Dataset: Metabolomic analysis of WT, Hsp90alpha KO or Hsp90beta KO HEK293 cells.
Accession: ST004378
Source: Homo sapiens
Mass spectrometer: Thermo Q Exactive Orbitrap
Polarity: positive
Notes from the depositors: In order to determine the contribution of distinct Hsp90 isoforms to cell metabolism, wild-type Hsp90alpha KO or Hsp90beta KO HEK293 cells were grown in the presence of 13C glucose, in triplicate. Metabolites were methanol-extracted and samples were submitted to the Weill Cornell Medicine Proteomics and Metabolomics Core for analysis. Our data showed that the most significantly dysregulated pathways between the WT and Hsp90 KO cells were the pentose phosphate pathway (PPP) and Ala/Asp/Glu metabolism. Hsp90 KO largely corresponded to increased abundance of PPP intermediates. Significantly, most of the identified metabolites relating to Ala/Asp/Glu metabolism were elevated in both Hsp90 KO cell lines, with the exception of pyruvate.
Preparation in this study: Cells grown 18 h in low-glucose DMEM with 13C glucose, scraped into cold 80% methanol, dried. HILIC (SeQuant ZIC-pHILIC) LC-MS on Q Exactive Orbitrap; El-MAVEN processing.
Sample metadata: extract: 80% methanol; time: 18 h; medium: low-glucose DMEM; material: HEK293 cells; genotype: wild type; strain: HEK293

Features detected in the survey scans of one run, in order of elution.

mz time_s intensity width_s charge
354.303 112 1.3e5 18 -
368.228 112 1.2e5 14 1
471.299 112 1.1e5 16 -
672.910 112 8.8e4 20 2
473.264 112 6.5e4 18 1
187.096 112 4.3e4 16 -
326.254 112 4.0e4 16 -
354.249 112 3.9e4 11 -
703.574 112 3.7e4 18 -
442.291 112 3.6e4 14 -
453.167 112 3.5e4 16 -
83.063 112 3.0e4 13 -
243.183 113 8.4e4 16 2
370.280 113 7.6e4 13 -
165.091 113 6.6e4 16 -
409.175 113 5.0e4 15 -
438.197 113 4.4e4 15 -
782.472 113 2.9e4 11 2
387.180 114 2.6e5 16 1
628.382 114 2.0e5 16 2
606.369 114 1.8e5 22 2
280.175 114 1.4e5 11 -
694.421 114 1.3e5 14 2
716.434 114 9.4e4 16 2
738.447 114 7.6e4 16 2
485.358 114 5.6e4 18 -
445.233 114 4.7e4 14 -
760.461 114 3.9e4 18 2
512.985 114 3.0e4 10 -
443.272 114 2.6e4 26 -
284.185 116 2.6e5 14 1
672.408 116 1.7e5 15 1
316.211 116 1.5e5 15 1
256.190 116 1.0e5 13 -
356.265 116 7.4e4 11 -
359.240 116 6.9e4 16 -
263.149 116 6.6e4 13 -
252.159 116 4.7e4 11 -
295.211 116 3.9e4 13 -
84.057 116 3.2e4 23 -
312.238 117 1.1e5 13 -
342.249 117 6.7e4 14 -
527.661 117 3.4e4 15 3
228.196 117 3.0e4 28 -
584.356 118 1.9e5 20 2
650.395 118 1.9e5 18 2
268.212 118 5.6e4 11 -
421.259 118 4.8e4 15 -
540.330 119 1.1e5 23 1
251.185 119 1.0e5 14 -
281.196 119 6.6e4 10 -
518.819 119 5.0e4 23 -
379.248 119 3.6e4 18 -
237.169 121 2.9e5 11 1
254.196 121 1.7e5 10 -
562.343 121 1.2e5 24 2
207.159 121 4.2e4 20 -
399.246 121 4.2e4 18 -
238.144 121 3.7e4 11 -
401.262 121 2.6e4 20 -
696.437 121 2.6e4 19 -
193.143 122 1.5e5 14 -
652.411 122 7.6e4 18 1
648.379 122 7.1e4 19 1
284.206 122 6.0e4 10 -
692.405 122 5.1e4 17 1
474.290 122 3.4e4 31 -
328.232 122 2.5e4 10 -
518.317 123 8.2e4 22 -
608.385 123 7.9e4 18 1
210.170 123 5.8e4 15 -
540.832 123 5.5e4 22 -
736.432 123 3.5e4 18 -
225.196 123 3.3e4 36 -
286.164 123 3.1e4 14 -
223.154 124 1.3e5 13 -
240.180 124 1.2e5 12 -
564.359 124 1.1e5 17 1
604.353 124 7.1e4 17 -
496.303 124 4.7e4 23 2
377.233 124 3.0e4 21 -
260.168 126 3.1e4 13 -
179.128 127 1.8e5 12 -
520.333 127 1.2e5 16 1
196.154 127 9.1e4 12 -
161.117 127 2.7e4 24 -
560.327 128 7.8e4 16 1
226.144 128 3.3e4 18 -
432.280 130 1.7e5 13 1
476.306 130 1.6e5 14 1
152.107 130 7.6e4 13 -
516.301 130 7.0e4 13 -
291.199 130 3.5e4 13 -
388.254 131 1.7e5 13 1
246.152 131 5.0e4 13 -
472.275 131 4.5e4 16 -
456.280 132 2.8e4 13 -
308.206 134 9.1e4 13 -
230.248 134 4.8e4 18 -
291.180 134 3.1e4 12 -
344.227 135 1.4e5 15 1
412.254 135 1.0e5 16 1
172.133 135 3.1e4 34 -
232.136 136 3.9e4 13 -
300.201 139 1.2e5 16 1
368.227 140 2.5e5 16 1
283.175 141 3.9e4 16 -
218.121 143 2.7e4 17 -
343.295 145 9.0e4 21 1
307.175 145 4.0e4 16 -
324.201 147 2.8e5 17 1
239.149 148 9.8e4 17 -
256.175 148 8.1e4 17 -
354.212 151 7.0e4 16 1
192.159 152 1.9e5 24 1
272.131 152 5.5e4 17 1
198.862 155 3.5e4 179 -
144.048 157 1.0e5 23 -
212.149 159 3.5e4 24 -
310.186 160 1.7e5 17 1
195.123 160 1.7e5 24 1
227.175 160 1.3e5 17 1
155.118 160 7.8e4 28 -
280.175 160 5.2e4 20 -
138.906 160 2.9e4 158 -
204.105 161 8.0e4 19 -
517.331 161 2.8e4 24 -
114.088 163 3.2e4 20 -
160.076 164 2.8e5 20 1
198.052 167 6.5e4 15 -
172.097 167 6.0e4 33 -
265.111 167 5.4e4 29 -
266.160 171 1.0e5 12 -
271.115 171 3.6e4 11 -
249.134 172 1.3e5 12 1
266.172 173 1.1e5 7 -
268.142 173 2.8e4 13 -
226.180 175 2.4e5 7 1
151.096 175 2.3e5 12 1
168.123 175 9.5e4 12 -
190.090 175 8.5e4 7 -
245.186 175 4.5e4 7 -
173.079 175 2.9e4 11 -
198.185 175 2.8e4 11 -
331.132 175 2.6e4 7 -
161.071 179 3.2e4 33 -
301.107 191 7.8e4 40 -
303.113 193 2.5e5 36 1
302.110 193 3.6e4 32 -
146.060 195 3.0e4 32 -
167.922 196 2.6e4 171 -
202.180 199 2.3e5 66 1
216.061 199 4.2e4 57 -
175.034 200 1.8e5 41 1
292.046 200 3.3e4 51 -
176.074 208 3.6e4 38 -
250.903 208 3.1e4 111 -
260.185 211 6.1e4 66 -
165.925 219 8.0e4 194 -
188.092 219 5.0e4 35 -
302.196 220 1.2e5 45 -
263.096 220 8.7e4 30 1
225.881 220 3.2e4 112 -
102.131 221 3.2e4 20 -
123.941 221 2.7e4 210 -
152.070 223 2.9e5 5 -
126.066 223 8.4e4 33 -
170.073 228 9.5e4 16 -
223.884 229 4.3e4 170 -
193.097 230 2.9e4 18 -
124.076 233 7.0e4 23 -
198.010 233 5.3e4 228 -
171.078 233 5.1e4 17 -
192.063 234 5.0e4 17 -
170.074 235 9.4e4 16 -
151.061 237 7.6e4 21 -
170.087 237 7.4e4 19 -
150.058 237 2.6e4 215 -
214.942 238 3.5e4 196 -
161.018 249 5.3e4 18 -
268.151 249 3.9e4 24 -
190.053 250 4.4e4 28 -
192.069 252 3.7e4 25 -
150.055 254 1.5e5 20 1
246.159 255 3.1e4 32 -
263.139 255 2.5e4 62 -
284.126 256 5.6e4 29 -
162.058 256 5.2e4 26 -
102.131 260 4.0e4 17 -
77.070 260 3.0e4 29 -
268.151 262 2.9e4 9 -
206.117 263 3.6e4 29 -
180.102 264 5.3e4 32 -
283.104 266 3.9e4 25 -
137.046 267 1.5e5 26 -
305.085 267 4.1e4 20 -
244.154 268 3.7e4 37 -
192.944 272 3.8e4 53 -
240.102 275 1.2e5 30 1
288.144 279 2.7e4 29 -
220.996 280 5.9e4 24 -
217.986 280 2.8e4 22 -
150.112 284 1.1e5 10 -
123.092 285 4.1e4 18 -
218.980 285 3.0e4 20 -
236.167 288 2.7e5 27 1
254.136 289 1.2e5 27 1
293.991 291 5.3e4 22 -
85.028 293 3.3e4 31 -
232.139 293 2.7e4 30 -
251.077 294 6.9e4 21 -
232.164 294 6.3e4 25 -
233.152 294 4.5e4 27 -
173.081 294 3.7e4 33 -
232.166 296 7.7e4 14 -
236.032 297 2.4e5 21 1
321.010 297 4.9e4 22 -
186.112 297 4.7e4 72 -
273.059 297 3.3e4 21 -
174.055 298 5.5e4 22 -
177.122 298 2.6e4 21 -
174.112 300 3.5e4 47 -
229.155 308 9.9e4 47 -
148.993 314 9.0e4 257 -
107.967 316 1.3e5 256 -
319.054 319 2.8e4 214 -
114.062 321 4.7e4 9 -
114.062 323 7.1e4 14 -
170.117 323 5.9e4 22 -
249.107 325 1.4e5 13 1
152.022 325 1.2e5 16 -
158.030 325 4.6e4 15 -
194.006 325 3.9e4 14 -
80.049 326 3.2e5 96 -
177.075 326 1.4e5 15 -
115.063 326 1.3e5 14 -
172.119 326 1.2e5 16 -
271.092 326 5.9e4 21 -
253.060 326 4.2e4 17 -
221.026 326 3.9e4 16 -
86.071 326 2.8e4 21 -
166.072 329 1.6e5 23 1
85.028 329 4.9e4 6 -
293.074 329 3.4e4 21 -
105.042 330 2.8e5 99 -
572.801 330 2.6e4 6 -
148.043 331 6.8e4 19 -
188.128 331 5.4e4 28 -
192.102 332 3.5e4 41 -
197.128 334 5.2e4 17 -
218.118 334 4.4e4 11 -
197.960 334 3.6e4 29 -
267.108 335 2.1e5 19 -
286.942 335 2.9e4 17 -
244.932 335 2.8e4 56 -
105.042 336 2.8e5 6 -
218.156 336 8.2e4 19 -
199.180 336 4.0e4 24 -
184.003 336 3.2e4 48 -
298.114 336 2.5e4 18 -
218.147 338 2.8e5 19 -
218.153 338 1.5e5 20 -
241.123 338 8.6e4 18 -
127.666 338 3.6e4 17 -
206.027 339 8.3e4 82 -
256.094 339 3.7e4 14 -
127.671 339 3.4e4 10 -
268.112 339 2.9e4 17 -
179.994 340 5.4e4 86 -
238.987 340 4.8e4 104 -
223.009 340 2.8e4 44 -
302.974 340 2.6e4 47 -
136.021 340 2.6e4 59 -
304.008 341 4.1e4 32 -
180.978 341 3.4e4 59 -
435.270 341 2.7e4 9 -
221.021 341 2.7e4 37 -
219.136 343 1.9e5 23 -
85.028 343 1.3e5 14 -
144.927 343 6.6e4 84 -
220.971 343 4.9e4 79 -
168.946 343 4.2e4 73 -
216.171 343 3.9e4 15 -
88.076 344 2.6e5 9 -
159.065 344 1.5e5 20 -
181.047 344 3.7e4 20 -
215.139 345 7.6e4 23 -
218.224 345 2.6e4 20 -
164.930 346 4.4e4 82 -
218.115 348 4.1e4 13 -
189.123 349 6.4e4 24 -
175.045 350 6.3e4 17 -
241.154 350 4.9e4 30 -
213.004 350 2.7e4 21 -
148.060 350 2.7e4 48 -
204.994 350 2.7e4 36 -
232.049 352 1.2e5 17 -
139.050 352 1.0e5 21 -
285.082 352 4.4e4 18 -
191.022 352 4.2e4 17 -
386.086 352 3.1e4 16 -
189.073 353 1.1e5 14 -
146.117 353 8.7e4 22 -
327.033 353 4.5e4 16 -
127.123 353 3.7e4 20 -
216.072 354 4.8e4 15 -
291.056 354 3.2e4 21 -
184.108 354 3.0e4 25 -
197.027 354 2.9e4 18 -
223.107 358 3.0e4 14 -
200.176 363 1.1e5 17 -
139.098 365 1.5e5 21 -
219.040 366 4.1e4 11 -
238.937 366 3.9e4 74 -
200.034 367 2.3e5 17 1
180.102 367 1.0e5 18 -
203.062 367 6.6e4 11 -
236.022 367 4.0e4 12 -
244.089 367 3.0e4 9 -
260.066 367 2.9e4 9 -
220.045 367 2.7e4 9 -
241.060 368 1.5e5 16 1
225.083 368 6.9e4 16 -
241.011 368 5.1e4 16 -
217.016 368 4.0e4 16 -
244.035 368 3.4e4 14 -
192.944 368 2.5e4 27 -
184.057 370 1.1e5 17 1
225.033 370 4.5e4 13 -
265.956 371 2.6e4 22 -
262.981 372 1.1e5 54 1
470.213 372 9.5e4 18 1
247.004 374 8.8e4 69 -
228.098 375 8.2e4 18 -
492.195 375 3.5e4 22 -
222.005 376 2.7e5 79 -
112.050 378 1.7e5 19 -
208.064 378 2.6e4 17 -
292.053 379 5.1e4 13 -
146.019 379 4.7e4 162 -
352.061 379 3.5e4 9 -
144.102 380 3.5e5 21 1
200.128 380 5.3e4 37 -
208.001 382 6.5e4 14 -
311.085 382 6.5e4 17 -
330.037 382 5.5e4 21 -
368.039 382 5.0e4 10 -
250.043 382 3.9e4 14 -
189.073 382 3.8e4 11 -
473.096 382 3.6e4 16 -
270.058 382 3.3e4 19 -
102.131 382 3.1e4 17 -
290.105 382 3.1e4 14 -
80.049 383 3.6e5 60 -
286.036 383 1.0e5 20 -
250.080 383 7.5e4 13 -
292.110 383 5.2e4 11 -
248.076 383 3.9e4 15 -
457.119 383 3.3e4 8 -
152.047 383 2.8e4 21 -
94.065 383 2.8e4 51 -
367.063 383 2.7e4 6 -
241.022 384 1.3e5 14 -
238.012 384 7.5e4 12 -
172.116 384 4.4e4 33 -
256.096 384 3.4e4 14 -
422.065 384 2.9e4 9 -
397.074 384 2.8e4 6 -
428.082 384 2.7e4 6 -
234.133 384 2.7e4 65 -
166.075 385 1.6e5 12 -
175.119 385 1.5e5 27 -
189.123 385 1.3e5 16 -
150.077 385 1.1e5 14 -
327.062 385 9.8e4 19 -
398.114 385 5.1e4 15 -
172.043 385 3.6e4 20 -
183.974 385 2.6e4 45 -
410.138 386 3.1e5 12 1
305.080 386 1.2e5 16 -
392.097 386 6.6e4 15 -
243.170 386 6.2e4 12 -
208.075 386 5.7e4 96 -
212.043 386 4.8e4 118 -
155.768 386 4.5e4 7 -
455.069 386 4.2e4 17 -
155.778 386 3.9e4 7 -
765.215 386 3.8e4 10 -
330.008 386 3.5e4 14 -
476.071 386 3.4e4 22 -
146.165 386 3.3e4 43 -
373.207 386 3.3e4 12 -
120.085 386 3.3e4 6 -
106.046 386 3.2e4 16 -
260.160 386 3.1e4 16 -
443.662 386 3.0e4 5 -
451.113 386 2.8e4 6 -
149.060 388 3.1e5 12 1
188.068 388 2.6e5 12 -
518.213 388 2.3e5 11 1
